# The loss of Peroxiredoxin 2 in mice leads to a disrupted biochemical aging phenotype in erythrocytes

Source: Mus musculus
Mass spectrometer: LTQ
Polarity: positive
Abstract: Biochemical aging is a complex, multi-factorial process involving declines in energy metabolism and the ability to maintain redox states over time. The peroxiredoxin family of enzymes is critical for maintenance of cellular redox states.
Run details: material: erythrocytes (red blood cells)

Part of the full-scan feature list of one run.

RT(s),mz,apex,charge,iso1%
336,286.2,1.6e4,-,-
336,143.2,1.5e4,-,-
336,807.7,6.7e4,-,-
336,323.4,5.7e4,-,-
336,704.5,5.6e4,-,-
336,696.7,5.3e4,-,-
336,494.0,4.7e4,-,-
336,863.1,4.6e4,1,75
336,830.5,4.4e4,-,-
336,407.3,4.4e4,-,-
336,434.4,4.0e4,-,-
336,390.4,4.0e4,-,-
336,315.2,3.5e4,-,-
336,856.5,3.0e4,-,-
336,672.4,2.9e4,-,-
336,517.4,2.7e4,-,-
336,702.6,2.5e4,-,-
336,660.6,2.5e4,-,-
336,785.6,2.3e4,-,-
336,170.2,2.1e4,-,-
336,612.3,1.9e4,-,-
336,726.9,1.8e4,-,-
336,766.2,1.7e4,-,-
336,261.2,1.7e4,-,-
336,238.2,1.7e4,-,-
336,236.2,1.6e4,-,-
336,709.8,1.5e4,-,-
336,908.8,1.5e4,-,-
336,248.2,1.5e4,-,-
337,200.1,6.6e4,-,-
337,857.2,4.9e4,1,67
337,888.7,4.6e4,-,-
337,858.8,3.7e4,1,82
337,701.6,2.8e4,-,-
337,679.3,2.5e4,-,-
337,247.2,1.7e4,-,-
337,404.1,7.4e4,-,-
337,915.0,5.7e4,-,-
337,343.3,4.5e4,-,-
337,881.6,4.3e4,1,65
337,271.3,4.0e4,-,-
337,614.4,3.6e4,1,57
337,916.3,3.5e4,-,-
337,862.5,3.2e4,-,-
337,880.8,3.0e4,-,-
337,855.3,3.0e4,-,-
337,272.2,2.8e4,-,-
337,658.5,2.4e4,-,-
337,254.3,2.3e4,-,-
337,507.3,2.2e4,-,-
337,249.2,1.5e4,-,-
337,735.5,1.4e4,-,-
337,515.6,1.4e4,-,-
337,725.9,5.8e4,-,-
337,251.2,4.0e4,-,-
337,768.1,3.2e4,-,-
337,730.1,2.8e4,-,-
337,617.5,2.5e4,-,-
337,466.8,1.8e4,-,-
337,293.4,1.8e4,-,-
337,609.5,1.7e4,-,-
337,593.5,1.5e4,-,-
337,793.8,1.5e4,-,-
338,570.3,5.2e4,-,-
338,726.4,2.7e4,-,-
338,541.4,2.1e4,-,-
338,587.7,1.9e4,-,-
338,134.2,1.8e4,-,-
338,557.4,1.4e4,-,-
338,378.4,5.4e4,-,-
338,715.6,5.0e4,-,-
338,890.6,4.9e4,-,-
338,410.8,4.4e4,-,-
338,708.5,3.3e4,-,-
338,600.1,2.7e4,-,-
338,792.5,2.1e4,-,-
339,282.3,6.9e4,-,-
339,478.2,5.6e4,-,-
339,509.7,3.5e4,-,-
339,837.7,3.4e4,-,-
339,487.5,3.3e4,-,-
339,586.4,2.7e4,-,-
339,365.3,2.2e4,-,-
339,162.0,1.4e4,-,-
339,256.3,6.4e4,-,-
339,753.4,4.2e4,-,-
339,568.2,4.1e4,-,-
339,657.6,3.6e4,-,-
339,257.2,3.4e4,-,-
339,191.1,3.0e4,-,-
339,714.6,2.3e4,-,-
339,580.1,2.0e4,-,-
339,296.2,1.9e4,-,-
339,116.1,1.8e4,-,-
339,786.4,1.8e4,-,-
339,868.1,1.8e4,-,-
339,416.2,1.4e4,-,-
339,755.7,4.9e4,1,30
339,399.3,4.2e4,-,-
339,350.2,4.1e4,-,-
